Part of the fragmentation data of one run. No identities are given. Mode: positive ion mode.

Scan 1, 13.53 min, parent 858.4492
(149.112,2); (301.217,4); (403.198,3); (421.220,100); (422.222,26); (423.216,3); (438.244,28); (439.245,8); (546.159,2); (650.436,2)

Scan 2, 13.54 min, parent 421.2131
(95.085,39); (107.086,31); (109.101,25); (121.101,31); (133.102,29); (147.115,33); (243.137,27); (253.192,26); (299.197,100); (317.208,93)

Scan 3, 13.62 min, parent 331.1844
(113.100,5); (161.096,7); (199.120,7); (217.122,9); (227.100,12); (233.115,6); (243.135,6); (245.115,100); (246.122,16); (313.182,8)

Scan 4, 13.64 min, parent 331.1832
(99.082,8); (113.095,8); (161.102,6); (207.104,5); (217.122,6); (227.105,9); (233.114,11); (243.134,8); (245.116,100); (246.119,18)

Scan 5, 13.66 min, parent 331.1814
(99.080,6); (113.099,6); (161.095,9); (217.120,12); (227.102,9); (233.114,7); (243.107,7); (245.115,100); (246.116,17); (313.179,5)

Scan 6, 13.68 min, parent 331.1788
(113.097,8); (189.087,7); (199.109,6); (217.121,10); (227.104,8); (233.120,6); (243.106,6); (243.138,8); (245.117,100); (246.121,24)

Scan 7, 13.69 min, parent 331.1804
(113.099,6); (161.096,6); (187.072,6); (199.108,8); (207.104,6); (217.119,14); (227.113,6); (229.110,6); (245.115,100); (246.121,14)

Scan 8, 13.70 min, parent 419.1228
(77.038,39); (226.189,43); (299.199,52); (317.202,37); (361.089,57); (371.075,51); (386.093,100); (389.092,78); (404.113,61); (405.113,41)

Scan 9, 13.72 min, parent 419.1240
(358.128,6); (361.122,5); (386.098,10); (389.086,11); (389.122,11); (390.088,5); (403.119,5); (404.108,16); (405.106,8); (419.130,100)

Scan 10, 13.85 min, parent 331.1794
(113.096,4); (161.096,6); (215.105,6); (217.123,6); (227.105,7); (233.113,4); (243.101,5); (245.117,100); (246.121,16); (313.177,6)

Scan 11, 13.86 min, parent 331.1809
(71.048,7); (99.082,5); (113.098,4); (159.080,4); (215.102,5); (217.124,7); (227.108,7); (243.116,5); (245.116,100); (246.119,16)

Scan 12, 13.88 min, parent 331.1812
(113.094,7); (161.095,5); (207.100,4); (215.104,4); (217.121,7); (227.106,6); (233.115,7); (243.132,4); (245.116,100); (246.119,13)

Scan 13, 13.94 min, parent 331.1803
(113.096,4); (189.090,5); (199.112,4); (215.107,4); (217.121,6); (227.107,4); (233.115,5); (245.117,100); (246.119,15); (313.180,4)

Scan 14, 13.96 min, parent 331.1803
(113.095,4); (161.097,4); (189.090,4); (199.109,4); (217.121,7); (227.106,5); (233.115,5); (243.101,4); (245.117,100); (246.120,16)

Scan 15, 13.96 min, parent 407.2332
(81.069,100); (95.086,60); (107.086,53); (109.064,56); (109.100,40); (123.117,27); (135.117,32); (137.096,38); (161.131,33); (303.229,27)

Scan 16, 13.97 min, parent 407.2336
(81.070,100); (95.085,57); (107.085,40); (109.064,53); (109.101,30); (121.101,29); (133.101,29); (137.096,40); (161.132,34); (303.231,32)

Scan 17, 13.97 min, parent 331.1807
(113.096,4); (161.095,5); (189.090,4); (217.121,8); (227.106,5); (233.117,4); (243.102,4); (245.116,100); (246.120,17); (313.180,4)

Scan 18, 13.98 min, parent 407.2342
(81.069,100); (95.085,65); (107.085,51); (109.064,63); (121.101,33); (133.101,33); (135.116,35); (137.096,44); (161.132,36); (303.231,36)

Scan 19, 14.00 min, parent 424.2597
(81.070,63); (95.086,52); (109.064,59); (121.100,39); (137.096,44); (161.132,42); (201.161,44); (267.211,50); (285.222,43); (303.229,100)

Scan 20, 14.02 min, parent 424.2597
(81.069,98); (95.086,52); (107.086,36); (109.065,59); (121.102,39); (135.117,48); (161.132,43); (267.209,38); (285.219,43); (303.232,100)

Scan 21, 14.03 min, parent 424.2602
(81.069,86); (95.086,77); (107.085,42); (109.064,70); (135.116,41); (137.095,38); (161.132,52); (267.213,54); (285.219,59); (303.231,100)

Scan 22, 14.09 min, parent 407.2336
(81.069,100); (95.085,65); (107.085,49); (109.064,64); (121.100,33); (133.101,32); (135.117,31); (137.095,44); (161.131,33); (303.231,35)

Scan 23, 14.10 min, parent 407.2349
(81.069,100); (95.086,65); (107.086,46); (109.065,62); (121.101,33); (133.101,29); (135.117,34); (137.096,40); (161.132,31); (303.231,34)

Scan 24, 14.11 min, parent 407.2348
(81.069,100); (95.085,65); (107.085,42); (109.064,59); (121.101,30); (133.100,30); (135.116,29); (137.096,39); (161.132,28); (303.230,33)

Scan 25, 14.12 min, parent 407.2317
(81.070,100); (95.086,66); (107.085,44); (109.065,56); (109.101,28); (121.101,32); (135.116,35); (137.096,41); (161.132,32); (303.231,34)

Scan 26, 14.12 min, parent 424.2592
(81.070,80); (95.086,51); (107.086,40); (109.064,47); (121.100,35); (137.098,39); (161.132,40); (267.211,36); (285.221,51); (303.231,100)

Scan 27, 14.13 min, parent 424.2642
(81.069,71); (95.086,46); (107.086,38); (109.064,51); (133.100,33); (137.095,39); (161.132,41); (267.210,43); (285.219,46); (303.231,100)

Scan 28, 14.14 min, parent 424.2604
(81.069,76); (95.086,49); (107.085,35); (109.064,42); (135.117,34); (137.094,37); (161.133,36); (267.210,34); (285.221,40); (303.230,100)

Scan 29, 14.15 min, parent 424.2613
(81.070,74); (95.085,55); (107.086,37); (109.065,58); (137.095,43); (161.133,40); (179.143,31); (267.211,43); (285.220,39); (303.231,100)

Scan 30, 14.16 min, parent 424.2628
(81.069,72); (95.085,58); (109.065,56); (123.117,32); (137.095,38); (161.132,38); (179.142,33); (267.208,45); (285.222,42); (303.231,100)

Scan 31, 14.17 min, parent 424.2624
(81.070,81); (95.086,49); (107.086,40); (109.064,68); (133.100,34); (137.096,43); (161.133,40); (267.208,48); (285.222,35); (303.230,100)

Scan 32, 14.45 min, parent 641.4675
(95.085,25); (123.118,15); (207.139,11); (247.169,19); (257.223,86); (258.223,34); (285.221,43); (285.269,12); (303.230,100); (304.237,14)

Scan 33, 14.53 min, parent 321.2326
(69.070,39); (81.070,40); (93.069,51); (95.085,100); (105.069,32); (109.104,26); (119.084,32); (121.101,40); (133.099,33); (135.117,27)

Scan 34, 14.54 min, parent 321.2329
(69.069,42); (81.070,80); (93.071,52); (95.084,100); (107.085,50); (109.101,54); (119.084,45); (121.099,45); (133.101,46); (159.115,39)

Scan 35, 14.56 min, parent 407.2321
(81.069,100); (95.086,87); (107.085,82); (109.065,61); (109.100,48); (121.100,50); (135.117,53); (137.096,53); (147.116,45); (303.231,49)

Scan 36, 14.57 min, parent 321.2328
(81.070,79); (93.070,61); (95.085,100); (105.070,49); (107.086,56); (109.101,54); (119.086,45); (121.101,48); (123.116,55); (133.101,53)

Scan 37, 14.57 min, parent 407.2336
(81.070,100); (95.085,77); (107.086,58); (109.064,68); (119.085,47); (121.100,45); (133.101,48); (137.096,52); (159.114,45); (303.231,44)

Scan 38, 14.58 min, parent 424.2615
(81.069,67); (95.084,57); (107.085,37); (109.065,49); (121.100,34); (135.116,40); (137.096,29); (267.210,34); (285.222,39); (303.228,100)

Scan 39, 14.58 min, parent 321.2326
(81.069,78); (93.070,69); (95.085,100); (105.070,46); (107.085,64); (109.101,55); (119.085,49); (123.117,56); (133.100,57); (145.101,46)

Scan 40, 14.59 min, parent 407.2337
(81.069,100); (95.085,66); (107.085,41); (109.065,47); (109.100,35); (121.101,41); (133.100,35); (135.117,38); (161.132,40); (201.161,35)

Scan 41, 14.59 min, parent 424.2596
(81.069,50); (95.086,42); (107.085,32); (109.064,40); (123.116,33); (135.116,31); (161.132,31); (267.208,35); (285.218,46); (303.233,100)

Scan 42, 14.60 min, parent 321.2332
(81.069,85); (93.070,62); (95.085,100); (105.070,56); (107.086,70); (109.101,58); (119.085,51); (123.117,51); (133.101,53); (145.100,54)

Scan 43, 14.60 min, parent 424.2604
(81.069,56); (95.085,45); (107.086,30); (109.065,31); (109.099,25); (133.101,25); (137.096,26); (267.212,40); (285.219,39); (303.231,100)

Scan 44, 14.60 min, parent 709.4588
(267.210,14); (285.220,56); (286.223,12); (301.216,100); (302.217,25); (303.229,57); (304.234,16); (321.246,11); (389.230,7); (605.451,12)

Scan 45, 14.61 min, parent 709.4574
(267.207,18); (283.205,7); (285.220,48); (286.222,12); (301.215,100); (302.219,22); (303.229,57); (304.233,11); (321.244,9); (605.446,10)

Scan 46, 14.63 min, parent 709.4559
(267.213,14); (285.220,53); (286.226,11); (287.235,8); (301.216,100); (302.218,20); (303.229,58); (304.232,14); (321.241,11); (605.451,7)

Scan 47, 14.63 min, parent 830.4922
(285.217,2); (303.230,17); (304.234,4); (407.242,100); (408.245,26); (409.251,3); (424.266,7); (425.261,2); (426.217,1)

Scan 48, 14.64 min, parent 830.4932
(285.216,2); (303.231,15); (304.232,4); (407.242,100); (407.441,1); (408.247,23); (409.246,4); (424.267,8); (425.270,2)

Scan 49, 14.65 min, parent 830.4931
(285.220,1); (303.229,15); (304.233,3); (407.241,100); (408.244,26); (409.249,3); (424.269,7); (425.270,1)

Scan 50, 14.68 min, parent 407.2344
(81.069,100); (95.086,73); (107.085,58); (109.064,53); (121.101,44); (123.116,40); (133.101,45); (135.116,41); (137.096,37); (303.230,41)

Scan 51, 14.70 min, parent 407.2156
(81.070,100); (95.084,79); (107.085,61); (109.064,51); (121.100,47); (133.101,38); (135.116,41); (137.094,36); (147.116,38); (161.132,37)

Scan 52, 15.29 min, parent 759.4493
(267.209,10); (285.218,12); (287.203,8); (303.234,100); (304.235,14); (317.212,8); (335.219,45); (421.221,33); (422.232,10); (741.444,8)

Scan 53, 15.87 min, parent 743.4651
(267.210,10); (285.223,26); (301.218,15); (303.231,100); (304.235,21); (319.221,28); (319.261,14); (405.231,25); (406.228,14); (725.436,11)

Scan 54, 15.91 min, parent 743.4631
(267.217,9); (285.222,23); (301.215,16); (303.231,100); (304.235,31); (319.226,44); (405.225,45); (406.228,9); (725.457,10); (726.451,7)

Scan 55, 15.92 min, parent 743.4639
(285.222,24); (287.230,7); (301.216,17); (303.230,100); (304.237,17); (319.223,39); (320.228,9); (405.230,33); (406.225,11); (725.458,7)

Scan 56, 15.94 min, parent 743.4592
(283.201,10); (285.220,25); (287.235,10); (301.220,20); (303.231,100); (304.232,23); (319.224,38); (320.226,8); (405.228,40); (725.458,12)

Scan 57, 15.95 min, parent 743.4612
(267.216,8); (285.221,18); (287.230,9); (301.217,23); (303.232,100); (304.231,22); (319.226,41); (320.224,9); (405.226,41); (406.223,11)

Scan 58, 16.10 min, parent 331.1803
(137.055,5); (173.094,5); (187.073,9); (201.089,19); (202.097,4); (215.105,8); (225.126,14); (228.124,6); (243.137,100); (244.141,25)

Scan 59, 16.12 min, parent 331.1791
(175.070,3); (183.079,7); (187.072,7); (201.092,16); (202.096,6); (214.094,3); (215.112,5); (225.130,15); (243.137,100); (244.135,13)

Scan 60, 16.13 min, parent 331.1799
(183.078,6); (187.075,9); (197.132,5); (201.093,19); (215.108,7); (225.128,20); (226.129,6); (243.138,100); (244.139,16); (245.139,5)

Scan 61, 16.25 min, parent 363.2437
(81.068,100); (95.087,62); (107.085,45); (109.063,51); (109.101,33); (119.086,29); (121.102,33); (133.100,34); (137.096,35); (145.100,40)

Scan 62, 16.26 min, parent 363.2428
(81.069,100); (95.084,71); (105.070,29); (107.085,42); (109.065,59); (121.101,35); (123.118,31); (133.101,39); (137.095,32); (145.100,36)

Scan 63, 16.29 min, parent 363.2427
(81.069,100); (93.069,29); (95.085,78); (107.085,45); (109.064,65); (109.100,33); (121.100,35); (123.116,30); (135.116,31); (137.096,38)

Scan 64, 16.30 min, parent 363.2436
(81.069,100); (95.086,66); (107.085,46); (109.064,61); (109.100,30); (121.102,32); (123.115,25); (133.100,30); (135.117,27); (137.096,31)

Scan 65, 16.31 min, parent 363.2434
(81.069,100); (93.070,27); (95.085,70); (107.086,46); (109.064,50); (109.100,31); (121.101,30); (123.116,29); (133.101,27); (137.095,29)

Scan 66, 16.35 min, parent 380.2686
(81.069,100); (93.068,44); (95.086,71); (107.085,70); (109.064,75); (135.116,53); (137.095,49); (159.119,41); (161.129,49); (303.227,50)

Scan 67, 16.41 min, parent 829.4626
(163.108,6); (284.195,6); (285.222,16); (286.221,7); (301.216,23); (302.216,6); (303.230,100); (304.238,40); (319.230,7); (491.231,6)

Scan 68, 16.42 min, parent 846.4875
(285.219,11); (301.214,15); (303.230,100); (304.238,25); (405.233,11); (406.229,8); (491.216,13); (491.282,9); (829.442,10); (830.487,14)

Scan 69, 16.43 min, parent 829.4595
(267.202,8); (285.225,12); (286.224,3); (301.211,8); (302.214,4); (303.230,100); (304.234,24); (405.230,7); (491.221,8); (811.437,4)

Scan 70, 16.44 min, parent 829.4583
(81.070,4); (161.132,4); (259.201,4); (267.206,7); (285.222,11); (301.217,12); (303.232,100); (304.232,18); (405.226,6); (491.222,8)

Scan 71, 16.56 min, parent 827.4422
(109.102,5); (285.221,14); (286.246,5); (301.214,9); (303.229,100); (304.234,21); (304.292,4); (491.223,5); (525.229,6); (811.432,4)

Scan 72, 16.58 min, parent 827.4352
(123.114,4); (163.106,6); (257.223,4); (267.209,5); (268.217,4); (285.217,16); (303.231,100); (304.232,20); (491.249,4); (525.234,6)

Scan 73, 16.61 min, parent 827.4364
(259.201,5); (267.212,6); (285.212,14); (286.225,4); (301.218,4); (303.230,100); (303.362,5); (304.232,30); (387.245,4); (525.253,6)

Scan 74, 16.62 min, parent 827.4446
(69.074,6); (164.113,6); (173.146,6); (183.123,6); (227.178,6); (267.212,11); (285.217,22); (301.216,5); (303.230,100); (304.230,20)

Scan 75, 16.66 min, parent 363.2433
(81.070,100); (93.070,43); (95.087,55); (107.086,48); (109.065,46); (109.100,38); (121.100,44); (123.116,44); (133.100,35); (135.114,35)

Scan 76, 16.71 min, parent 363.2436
(81.069,100); (95.086,77); (105.069,45); (107.085,75); (109.064,55); (109.101,49); (121.101,46); (123.116,45); (135.116,49); (145.101,57)

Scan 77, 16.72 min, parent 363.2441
(81.069,100); (95.086,71); (105.069,45); (107.084,66); (109.063,48); (121.102,51); (123.115,50); (133.100,45); (145.101,44); (159.116,44)

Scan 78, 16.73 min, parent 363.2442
(81.069,100); (93.069,47); (95.085,90); (107.085,56); (109.064,43); (123.117,45); (133.101,41); (145.101,44); (147.115,46); (201.161,46)

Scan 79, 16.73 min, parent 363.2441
(81.070,100); (95.086,83); (105.070,40); (107.085,70); (109.064,43); (119.086,41); (123.115,41); (145.101,41); (159.117,53); (161.133,42)

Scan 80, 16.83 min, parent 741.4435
(135.115,10); (259.193,9); (267.204,11); (285.219,16); (301.208,19); (303.231,100); (304.229,25); (317.208,29); (319.223,16); (725.443,12)

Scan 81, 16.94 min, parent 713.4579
(95.087,7); (109.101,12); (135.109,9); (179.139,10); (267.205,18); (285.222,26); (286.231,10); (303.226,100); (304.238,18); (393.217,8)

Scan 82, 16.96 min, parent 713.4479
(107.089,6); (137.091,8); (179.137,7); (267.212,16); (285.222,24); (286.223,10); (303.229,100); (304.232,19); (393.218,10); (411.295,6)

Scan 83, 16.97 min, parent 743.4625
(137.099,10); (267.213,11); (283.201,10); (285.222,18); (301.215,48); (303.231,100); (304.236,26); (319.225,49); (320.227,11); (405.220,16)

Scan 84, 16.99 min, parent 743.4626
(255.211,10); (283.206,9); (285.225,19); (301.216,51); (303.231,100); (304.236,27); (319.225,71); (320.225,12); (337.233,10); (405.226,22)

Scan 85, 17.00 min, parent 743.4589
(283.199,14); (285.220,19); (301.212,48); (303.229,100); (304.240,25); (319.226,81); (320.226,16); (337.237,11); (405.228,18); (407.238,10)

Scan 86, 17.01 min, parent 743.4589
(283.205,8); (285.218,16); (301.214,38); (302.220,8); (303.228,100); (304.238,13); (319.227,67); (320.226,16); (337.233,8); (405.226,20)

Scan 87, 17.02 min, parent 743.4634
(285.214,14); (301.216,46); (302.221,17); (303.233,100); (304.236,28); (319.226,65); (320.230,21); (337.236,13); (405.230,15); (407.240,11)

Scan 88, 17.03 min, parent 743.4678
(283.207,15); (285.223,15); (289.215,11); (301.215,58); (302.215,15); (303.229,100); (304.233,27); (319.227,74); (337.232,10); (405.224,22)

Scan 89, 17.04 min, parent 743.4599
(283.202,9); (285.219,15); (301.213,54); (302.220,11); (303.230,100); (304.242,14); (319.225,55); (320.231,21); (405.225,15); (407.232,9)

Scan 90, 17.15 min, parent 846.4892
(301.217,59); (303.231,100); (304.231,11); (319.222,9); (405.210,12); (407.243,19); (423.229,13); (725.465,23); (829.479,19); (830.480,11)

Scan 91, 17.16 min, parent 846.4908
(285.212,11); (301.216,41); (303.230,100); (304.226,22); (405.224,16); (407.245,10); (491.226,15); (725.487,11); (829.472,20); (830.467,14)

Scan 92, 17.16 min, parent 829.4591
(267.210,7); (283.205,14); (285.221,14); (301.215,62); (302.220,21); (303.229,100); (304.234,28); (387.213,7); (405.224,11); (725.460,10)

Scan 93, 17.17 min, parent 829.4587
(267.212,7); (283.201,9); (285.221,17); (301.217,72); (302.221,14); (303.230,100); (304.236,23); (387.215,9); (405.223,11); (725.457,7)

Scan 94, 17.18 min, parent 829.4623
(283.204,15); (285.220,14); (301.215,66); (302.220,15); (303.231,100); (304.232,21); (319.225,8); (387.216,11); (405.221,10); (491.220,7)

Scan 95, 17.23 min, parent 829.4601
(267.210,8); (283.203,13); (285.221,14); (301.214,73); (302.217,12); (303.230,100); (304.233,19); (387.212,10); (405.226,8); (491.228,7)

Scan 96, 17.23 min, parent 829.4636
(267.208,10); (283.207,14); (285.217,13); (301.214,71); (302.218,14); (303.230,100); (304.234,18); (387.222,8); (405.227,11); (491.228,8)

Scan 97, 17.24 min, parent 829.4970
(283.205,9); (285.223,11); (301.215,67); (302.221,16); (303.230,100); (304.235,18); (387.214,7); (405.227,10); (407.249,5); (725.461,6)

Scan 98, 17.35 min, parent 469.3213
(107.104,33); (121.107,41); (177.121,25); (189.165,41); (191.137,27); (215.149,26); (217.157,25); (233.152,53); (423.317,100); (423.379,39)

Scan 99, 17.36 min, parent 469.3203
(135.144,33); (189.160,53); (217.152,37); (233.146,55); (235.159,53); (243.201,37); (272.209,33); (405.306,55); (423.323,100); (424.333,63)

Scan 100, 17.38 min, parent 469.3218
(189.163,6); (205.157,2); (217.155,2); (217.188,2); (233.149,4); (235.165,4); (405.312,4); (423.320,12); (424.331,2); (469.328,100)

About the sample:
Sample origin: Eremophila platycalyx
Instrument: micrOTOF-Q II
Sample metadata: setting: eremean; material: leaf extract; phylogenetic clade: h11
Study: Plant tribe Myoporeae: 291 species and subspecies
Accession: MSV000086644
